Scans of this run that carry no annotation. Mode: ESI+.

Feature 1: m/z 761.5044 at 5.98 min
**top** 761.505
**mid** 215.130 307.273 758.462 758.509 758.947 759.450
**low** 177.119 757.480 759.914

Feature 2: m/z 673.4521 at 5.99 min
**top** 673.450
**mid** 307.262 670.413 671.401
**low** 89.058 133.086 369.191 467.318 669.420 670.903

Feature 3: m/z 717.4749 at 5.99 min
**top** 717.477
**mid** 133.082 337.207 714.442 715.421
**low** 89.058 319.188 419.221 713.456 714.945

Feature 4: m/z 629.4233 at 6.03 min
**top** 629.424
**mid** 307.263 626.395 627.401
**low** 89.058 161.133 173.079 331.170 446.374 625.380

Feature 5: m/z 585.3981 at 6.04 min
**top** 585.396
**mid** 307.266 582.364 583.365
**low** 121.098 151.074 155.100 215.131 221.137 431.758

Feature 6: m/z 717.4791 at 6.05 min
**top** 717.477
**mid** 715.455
**low** 109.099 199.134 215.125 337.214 419.233 714.438 714.547 714.934

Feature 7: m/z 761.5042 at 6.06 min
**top** 761.505
**mid** 101.061 133.088 221.134 227.128 265.167 307.261 625.340 758.572 759.468

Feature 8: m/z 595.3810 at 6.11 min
**top** 595.377
**high** 227.201 593.352
**mid** 89.057 109.100 177.110 228.203 577.384 592.356 593.862

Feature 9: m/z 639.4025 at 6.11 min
**top** 639.400
**mid** 89.061 133.087 227.200 625.386 626.402 636.400 636.887 637.367 637.891

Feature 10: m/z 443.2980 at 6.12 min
**top** 443.296
**mid** 441.265 441.317 441.769
**low** 85.098 123.079 124.083 131.075 163.114 177.112

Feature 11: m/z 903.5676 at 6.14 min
**top** 903.568
**low** 277.218 817.449 819.466 899.609 900.024 900.569 900.616 901.558 902.031

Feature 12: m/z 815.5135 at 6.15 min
**top** 815.513
**low** 89.058 184.074 287.143 729.400 811.561 812.486 812.562 813.489 813.678

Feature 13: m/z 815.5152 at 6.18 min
**top** 815.514
**low** 184.072 199.094 271.149 551.302 729.406 730.407 811.560 812.567 813.505

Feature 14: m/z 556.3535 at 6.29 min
**top** 556.350
**mid** 89.058 133.087 177.112 553.352 553.849 554.371
**low** 134.088 333.189 552.369

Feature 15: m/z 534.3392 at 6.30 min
**top** 531.387 534.338
**high** 532.390
**mid** 89.057 133.081 177.112 188.104 531.327 531.842
**low** 166.090

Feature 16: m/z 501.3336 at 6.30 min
**top** 89.058 501.341
**high** 133.084 166.091 177.114 221.139 359.211 485.345 498.313 499.342

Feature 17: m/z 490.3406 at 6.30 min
**top** 89.058 487.361 488.365
**high** 133.084 177.113 487.303
**mid** 188.102 199.121 479.319 487.803

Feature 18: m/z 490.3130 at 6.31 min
**top** 490.311
**high** 487.359
**mid** 89.058 133.085 177.113 487.303 487.804 488.363
**low** 166.090 479.321

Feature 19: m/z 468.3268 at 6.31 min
**top** 89.058 133.087 177.113 465.290 465.792
**high** 155.098 188.102 210.116 221.137 466.295

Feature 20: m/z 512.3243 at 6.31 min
**top** 512.324
**mid** 89.058 133.084 144.078 177.112 188.103 327.199 501.338 509.313 510.341

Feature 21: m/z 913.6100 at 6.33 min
**top** 913.609
**low** 133.083 909.522 909.583 909.657 910.668 911.502

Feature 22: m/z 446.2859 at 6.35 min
**top** 443.336 446.285
**high** 444.336
**mid** 89.058 133.086 155.099 177.113 443.279 443.774 444.280

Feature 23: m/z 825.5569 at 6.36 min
**top** 825.557
**low** 133.086 184.074 821.528 821.609 821.994 822.605 823.550 823.599

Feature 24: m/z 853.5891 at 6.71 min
**top** 853.588
**low** 89.058 215.129 263.080 308.272 399.309 849.551 849.634 850.635 851.567

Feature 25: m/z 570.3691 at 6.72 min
**top** 570.366
**mid** 85.099 89.058 133.085 177.111 371.228 553.431 567.357 567.883 568.390

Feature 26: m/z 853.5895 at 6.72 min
**top** 853.587
**low** 109.098 145.099 307.158 606.868 849.636 850.634 851.479 851.531 851.571

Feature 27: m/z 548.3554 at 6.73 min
**top** 545.402 548.353
**high** 546.404
**mid** 89.058 133.085 177.111 545.864
**low** 85.101 221.135 537.362

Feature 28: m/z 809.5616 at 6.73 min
**top** 809.562
**low** 169.193 181.125 184.074 307.260 588.247 628.380 805.620 806.581 807.524

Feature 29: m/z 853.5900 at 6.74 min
**top** 853.588
**low** 133.082 387.235 401.302 417.329 849.528 849.629 850.651 850.707 851.541

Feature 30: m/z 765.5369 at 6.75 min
**top** 765.534
**low** 87.043 125.097 133.086 177.110 761.524 761.602 762.476 763.488 763.519

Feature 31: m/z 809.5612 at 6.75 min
**top** 809.560
**low** 89.060 133.084 151.119 184.072 805.517 805.603 806.548 806.619 807.545

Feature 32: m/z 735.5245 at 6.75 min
**top** 735.522
**mid** 731.463 731.963 732.466
**low** 89.058 731.547 732.556 732.977 733.462 733.496

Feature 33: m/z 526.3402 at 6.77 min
**top** 526.340
**high** 89.057 133.085 177.113 509.407
**mid** 99.116 327.201 510.412 523.327 523.869

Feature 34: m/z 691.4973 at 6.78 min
**top** 691.497
**mid** 687.942 688.444
**low** 87.042 89.059 133.088 177.114 687.438 688.949 689.446

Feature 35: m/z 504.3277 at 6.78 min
**top** 501.373 504.327
**high** 502.377
**mid** 89.057 133.086 177.114
**low** 85.099 99.115 271.265 493.332

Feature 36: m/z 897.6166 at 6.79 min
**top** 897.616
**low** 893.579 893.660 894.665 895.594

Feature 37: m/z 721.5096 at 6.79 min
**top** 721.508
**low** 89.058 133.083 177.112 184.075 221.138 283.265 719.482 719.546 719.924

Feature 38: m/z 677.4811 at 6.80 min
**top** 677.481
**low** 85.099 89.058 133.086 144.076 177.109 221.141 674.414 675.427 675.473

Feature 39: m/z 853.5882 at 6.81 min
**top** 853.587
**low** 89.058 133.086 199.130 849.557 849.635 850.574 850.636 851.533 851.578

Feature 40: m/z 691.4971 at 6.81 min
**top** 691.497
**mid** 687.943 688.447
**low** 89.060 133.087 177.112 184.070 687.447 688.951 689.467

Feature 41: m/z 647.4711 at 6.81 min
**top** 647.470
**high** 643.914
**mid** 644.415
**low** 89.059 133.084 315.290 643.412 644.917 645.406 645.453

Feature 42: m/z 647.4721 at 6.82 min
**top** 647.471
**mid** 643.913 644.418
**low** 89.060 133.083 283.262 643.409 644.525 644.926 645.435

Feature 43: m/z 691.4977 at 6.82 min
**top** 691.497
**mid** 687.941 688.452
**low** 89.058 133.084 283.262 687.444 688.947 689.424 689.476

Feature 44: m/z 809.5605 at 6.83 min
**top** 809.562
**low** 184.074 805.508 805.610 806.609 807.552 807.620

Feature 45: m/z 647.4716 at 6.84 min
**top** 647.470
**mid** 643.915 644.419
**low** 89.058 133.085 283.265 643.404 644.910 645.412 645.455

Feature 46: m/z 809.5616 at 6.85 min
**top** 809.562
**low** 184.073 215.127 805.521 805.606 806.615 807.526

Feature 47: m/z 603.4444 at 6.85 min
**top** 603.444
**high** 599.887
**mid** 600.394 600.891
**low** 89.056 133.087 177.113 283.260 599.394 601.434

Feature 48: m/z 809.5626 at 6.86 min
**top** 809.561
**low** 184.073 805.535 805.598 806.616 807.512 807.529

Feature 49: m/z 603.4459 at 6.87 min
**top** 603.443
**mid** 599.888 600.389
**low** 89.059 133.087 177.114 283.261 600.489 600.887 601.424

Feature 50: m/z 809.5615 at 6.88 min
**top** 809.561
**low** 89.057 177.114 184.074 805.508 805.603 806.016 806.609 807.465 807.538

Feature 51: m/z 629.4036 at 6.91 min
**top** 283.262
**high** 133.085 284.265
**mid** 89.058 177.112 199.125 221.138 265.168 285.271 629.404

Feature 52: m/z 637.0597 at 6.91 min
**top** 633.454 634.458
**high** 283.262 637.051
**mid** 133.084 284.268 634.710 635.055 635.405 635.460

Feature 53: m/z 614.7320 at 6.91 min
**top** 283.263
**high** 89.058 133.086 284.266
**mid** 124.080 155.099 177.113 221.139 243.151 265.163

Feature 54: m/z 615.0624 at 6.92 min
**top** 283.263
**high** 89.058 133.085 177.112 284.266
**mid** 221.135 271.264 285.270 613.351 613.395

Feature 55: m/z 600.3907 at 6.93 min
**top** 283.262
**high** 89.058 133.085 177.112 284.267
**mid** 146.093 199.124 221.136 600.391
**low** 155.099

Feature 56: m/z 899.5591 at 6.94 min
**top** 897.612
**high** 283.263 899.556
**mid** 897.075
**low** 284.266

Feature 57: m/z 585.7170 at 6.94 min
**top** 283.263
**high** 89.058 133.085 177.111 284.267
**mid** 87.042 102.066 155.098 199.124 221.137

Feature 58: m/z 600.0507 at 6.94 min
**top** 283.264
**high** 89.057 133.086 177.112
**mid** 155.098 210.114 221.137 284.265 597.372 597.871

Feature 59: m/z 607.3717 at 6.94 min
**top** 283.263 604.446 607.367
**high** 89.059 133.086
**mid** 177.112 284.265 605.362 605.411 605.450

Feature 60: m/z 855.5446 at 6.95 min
**top** 853.587
**high** 855.532
**mid** 283.264 853.050
**low** 133.085 284.266

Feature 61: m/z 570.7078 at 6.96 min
**top** 283.264
**high** 89.058 133.086 177.112
**mid** 85.099 155.098 199.125 221.138 271.262 284.266

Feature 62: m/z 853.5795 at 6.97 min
**top** 853.588
**mid** 283.264
**low** 89.058 133.087 221.138 284.268 849.634 850.575 850.635 851.566

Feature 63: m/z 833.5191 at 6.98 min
**top** 833.517
**high** 283.263 831.542
**mid** 89.058 284.269 831.038
**low** 133.085 166.089 177.113 830.512

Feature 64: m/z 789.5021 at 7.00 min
**top** 283.263 789.492
**high** 787.517
**mid** 89.058 133.086 177.113 284.267 787.009 787.580
**low** 221.139

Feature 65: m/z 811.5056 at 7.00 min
**top** 809.560
**high** 811.505
**mid** 283.264 809.025
**low** 177.111 184.075 284.268 808.507

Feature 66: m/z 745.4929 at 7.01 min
**top** 283.264
**high** 133.085 743.489
**mid** 89.058 177.113 221.137 284.267 285.276 742.980 743.551

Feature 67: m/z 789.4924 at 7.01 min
**top** 789.491
**high** 283.264 787.010 787.516
**mid** 177.113 284.268
**low** 89.058 133.083 377.216 786.482

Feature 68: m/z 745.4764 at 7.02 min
**top** 283.263
**high** 284.267 742.983 743.488
**mid** 89.058 133.085 177.112 221.140 742.457 743.548

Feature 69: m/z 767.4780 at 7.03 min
**top** 765.534 767.480
**high** 283.263
**mid** 133.085 764.997
**low** 89.059 177.112 284.270 734.969 764.467

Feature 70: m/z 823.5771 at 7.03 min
**top** 823.576
**low** 89.059 133.083 184.073 283.263 819.543 819.628 820.548 820.623 821.559

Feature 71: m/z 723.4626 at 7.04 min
**top** 721.507 723.452
**high** 283.264
**mid** 284.268 720.973
**low** 89.058 133.087 177.114

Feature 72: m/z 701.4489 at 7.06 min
**top** 701.438
**high** 283.264
**mid** 89.059 133.084 284.270 698.959 699.464
**low** 177.112 221.141 698.430

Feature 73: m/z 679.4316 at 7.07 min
**top** 677.479 679.426
**high** 283.263
**mid** 89.058 133.085 177.113 284.266 676.946
**low** 668.441 676.417

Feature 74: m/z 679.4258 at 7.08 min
**top** 679.425
**high** 283.262 677.478
**mid** 133.085 284.266 676.945
**low** 144.077 177.111 285.268 676.461

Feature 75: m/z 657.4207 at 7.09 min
**top** 657.411
**high** 283.264
**mid** 133.085 284.265 654.933 655.434
**low** 89.058 177.112 221.137 654.402

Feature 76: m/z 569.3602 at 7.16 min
**top** 569.359
**high** 283.263
**mid** 89.058 133.084 567.386
**low** 284.264 329.230 566.363 566.866 567.847

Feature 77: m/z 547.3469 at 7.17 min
**top** 547.346
**high** 283.264
**mid** 89.058 284.268 545.402
**low** 133.085 177.113 307.264 544.333 544.872

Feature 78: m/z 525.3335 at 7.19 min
**top** 525.333
**high** 283.264
**mid** 89.058 133.085 284.267 523.361
**low** 177.113 188.101 522.325 522.824

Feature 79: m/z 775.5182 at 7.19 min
**top** 775.518
**low** 85.095 89.057 309.278 493.256 772.465 772.521 773.482 773.563 773.599

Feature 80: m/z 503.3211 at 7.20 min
**top** 503.320
**high** 283.263
**mid** 89.058 133.086 284.264 501.372
**low** 177.117 221.138 307.252 500.304

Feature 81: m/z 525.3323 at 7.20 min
**top** 525.332
**high** 283.265 523.360
**mid** 177.112 523.318
**low** 85.098 89.058 133.087 284.266 522.327

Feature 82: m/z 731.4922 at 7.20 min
**top** 731.492
**low** 89.058 133.092 177.108 271.260 309.276 713.547 728.949 729.419 729.479

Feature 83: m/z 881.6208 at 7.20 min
**top** 881.619
**low** 133.078 309.275 824.573 877.546 877.659 878.554 878.671 879.547 879.590

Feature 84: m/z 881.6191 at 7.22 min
**top** 881.619
**low** 297.281 309.279 311.297 877.550 877.659 878.573 878.673 879.555 879.601

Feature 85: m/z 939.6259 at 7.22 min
**top** 939.627
**low** 283.263 284.267 309.277 683.384 935.588 935.673 936.621 936.680 937.618

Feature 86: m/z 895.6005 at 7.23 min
**top** 895.600
**low** 283.261 284.267 891.628 892.569 892.645 893.067 893.572 893.637 894.072

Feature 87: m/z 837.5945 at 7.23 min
**top** 837.593
**low** 89.057 184.071 297.280 309.280 833.525 833.646 834.514 835.530 835.578

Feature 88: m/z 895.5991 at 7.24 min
**top** 895.600
**low** 283.262 284.265 639.352 891.645 892.573 892.648 893.073 893.579 893.612

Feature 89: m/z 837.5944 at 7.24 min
**top** 837.594
**low** 184.073 309.281 833.528 833.641 834.507 834.538 834.638 835.530 835.569

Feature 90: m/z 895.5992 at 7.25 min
**top** 895.599
**low** 184.071 283.264 284.269 891.591 891.669 892.564 892.645 893.612 893.660

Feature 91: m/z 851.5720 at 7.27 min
**top** 851.573
**low** 283.265 284.268 595.323 847.622 848.540 848.620 849.050 849.500 849.584

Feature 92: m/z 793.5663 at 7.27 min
**top** 793.566
**low** 133.084 309.281 311.299 789.506 789.607 790.487 790.618 791.502 791.555

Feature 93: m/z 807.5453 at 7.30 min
**top** 807.546
**low** 133.087 184.073 199.133 283.265 284.269 804.516 805.017 805.513 805.562

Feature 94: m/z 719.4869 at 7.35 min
**top** 719.494
**mid** 311.296 716.465 716.962 717.466 717.787
**low** 133.085 177.110 283.263 312.300

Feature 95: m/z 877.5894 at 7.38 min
**top** 877.588
**low** 133.085 309.277 310.281 311.300 595.332 873.647 874.555 874.649 875.627

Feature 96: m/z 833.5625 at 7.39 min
**top** 833.562
**low** 309.279 310.280 551.310 829.600 830.603 831.543

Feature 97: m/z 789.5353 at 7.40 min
**top** 789.536
**low** 89.058 133.085 309.277 310.284 507.277 785.583 786.560 786.598

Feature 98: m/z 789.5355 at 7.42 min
**top** 789.535
**low** 89.057 184.071 309.280 310.284 507.281 785.594 786.583 787.511

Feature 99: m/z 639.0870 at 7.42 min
**top** 311.295
**high** 133.085 312.299
**mid** 89.058 155.099 177.112 199.126 221.139 309.278
**low** 232.129

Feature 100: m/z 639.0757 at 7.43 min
**top** 311.295
**high** 89.058 133.085 309.280 312.299
**mid** 177.113 188.103 215.127 221.139 310.282

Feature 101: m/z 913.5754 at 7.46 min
**top** 913.573
**high** 311.294
**mid** 312.298 911.094 911.595
**low** 89.059 133.085 880.568 909.617 910.629

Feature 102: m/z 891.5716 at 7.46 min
**top** 891.561
**high** 311.295
**mid** 312.299 889.083 889.583
**low** 89.058 133.085 177.110 221.140 313.300

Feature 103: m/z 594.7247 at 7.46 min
**top** 311.295
**high** 133.085 177.112 312.299
**mid** 89.058 124.080 155.099 199.127 221.139 309.279

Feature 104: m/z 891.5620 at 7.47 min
**top** 891.560
**high** 311.295
**mid** 312.296 889.080 889.584
**low** 89.057 133.085 166.090 177.112 313.303

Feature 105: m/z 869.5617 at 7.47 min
**top** 311.295
**high** 312.298 867.070 867.569
**mid** 89.058 133.085 177.113 865.602 866.598
**low** 221.137

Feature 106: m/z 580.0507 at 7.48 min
**top** 311.295
**high** 89.058 133.085 177.112 312.297
**mid** 124.080 155.099 199.126 221.139 309.280

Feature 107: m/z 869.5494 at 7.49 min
**top** 869.547
**high** 311.295
**mid** 312.298 867.066 867.570
**low** 89.058 133.085 177.113 836.540 865.591

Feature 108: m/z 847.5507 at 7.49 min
**top** 311.294
**high** 312.299 845.054 845.554
**mid** 89.058 133.085 177.113 221.140
**low** 87.043 265.163

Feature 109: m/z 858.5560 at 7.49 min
**top** 311.295
**high** 312.298
**mid** 89.057 133.085 177.111 855.527 856.023 856.524 858.553
**low** 276.158

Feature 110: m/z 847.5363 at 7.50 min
**top** 847.533
**high** 311.295
**mid** 312.299 845.056 845.557
**low** 89.058 133.085 177.112 221.140 844.529

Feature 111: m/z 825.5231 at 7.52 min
**top** 825.520
**high** 311.294
**mid** 312.297 823.041 823.544
**low** 89.058 133.085 177.110 221.137 821.564

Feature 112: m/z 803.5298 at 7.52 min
**top** 311.295
**high** 312.298
**mid** 89.058 133.085 177.111 801.029 801.530 802.028
**low** 221.139 265.166

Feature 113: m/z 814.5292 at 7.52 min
**top** 311.295
**high** 312.298
**mid** 89.058 133.085 177.112 184.074 811.497 814.531
**low** 232.130 365.259

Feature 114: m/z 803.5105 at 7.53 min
**top** 803.507
**high** 311.294
**mid** 312.297 801.029 801.528
**low** 89.058 133.086 177.111 184.073 221.139

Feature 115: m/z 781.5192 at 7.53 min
**top** 311.295
**high** 312.298
**mid** 89.058 133.085 177.112 779.014 779.519
**low** 221.139 313.303 777.536

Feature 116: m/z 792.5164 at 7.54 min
**top** 311.295
**high** 312.299
**mid** 89.058 133.085 177.110 789.482 790.540 792.514
**low** 365.261 789.533

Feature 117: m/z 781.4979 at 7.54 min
**top** 781.494
**high** 311.295
**mid** 312.298 779.015 779.516
**low** 89.059 133.085 177.112 777.532 778.546

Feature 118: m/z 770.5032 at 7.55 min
**top** 311.295
**high** 312.296
**mid** 89.058 133.085 177.112 770.501
**low** 210.116 254.145 377.212 767.470
